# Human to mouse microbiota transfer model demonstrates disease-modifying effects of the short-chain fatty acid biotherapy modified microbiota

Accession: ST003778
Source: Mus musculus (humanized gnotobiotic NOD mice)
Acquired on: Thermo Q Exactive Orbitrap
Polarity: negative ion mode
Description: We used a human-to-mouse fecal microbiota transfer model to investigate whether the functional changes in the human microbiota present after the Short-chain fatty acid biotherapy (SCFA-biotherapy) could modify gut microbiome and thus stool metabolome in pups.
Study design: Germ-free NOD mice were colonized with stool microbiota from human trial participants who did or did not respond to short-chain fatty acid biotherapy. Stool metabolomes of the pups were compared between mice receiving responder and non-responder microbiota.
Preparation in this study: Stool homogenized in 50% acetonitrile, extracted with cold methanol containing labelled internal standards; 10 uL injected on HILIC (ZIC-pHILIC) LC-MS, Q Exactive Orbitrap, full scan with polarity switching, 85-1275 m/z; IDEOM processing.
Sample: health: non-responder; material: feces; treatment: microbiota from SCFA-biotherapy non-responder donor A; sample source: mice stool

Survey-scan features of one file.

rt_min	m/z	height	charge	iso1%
12.50	365.135	6.9e5	-	-
12.50	304.050	5.4e5	-	-
12.50	261.087	5.1e5	-	-
12.50	306.020	3.8e5	-	-
12.50	161.057	3.4e5	-	-
12.50	240.050	3.1e5	-	-
12.50	238.108	3.0e5	-	-
12.52	233.103	1.5e6	-	-
12.52	202.060	5.5e5	-	-
12.52	417.129	4.8e5	-	-
12.52	165.067	3.7e5	-	-
12.52	223.028	3.6e5	-	-
12.52	250.064	2.9e5	-	-
12.52	470.151	2.7e5	-	-
12.52	223.061	2.7e5	-	-
12.54	180.078	2.5e6	-	-
12.54	203.997	4.0e5	-	-
12.54	275.023	3.4e5	-	-
12.54	359.193	2.9e5	-	-
12.55	165.077	1.5e6	-	-
12.55	341.147	9.0e5	-	-
12.55	223.043	6.9e5	-	-
12.55	315.088	5.0e5	-	-
12.55	209.012	3.3e5	-	-
12.55	326.087	2.9e5	-	-
12.55	144.103	2.9e5	-	-
12.55	281.066	2.9e5	-	-
12.55	140.035	2.7e5	-	-
12.57	228.099	1.0e6	-	-
12.57	227.067	5.5e5	-	-
12.57	206.997	3.5e5	-	-
12.57	144.957	3.3e5	-	-
12.57	192.981	3.0e5	-	-
12.58	212.056	1.1e6	-	-
12.58	159.041	6.8e5	-	-
12.58	594.213	6.3e5	-	-
12.58	145.983	5.4e5	-	-
12.58	531.149	3.1e5	-	-
12.58	223.082	3.0e5	-	-
12.58	123.056	2.7e5	-	-
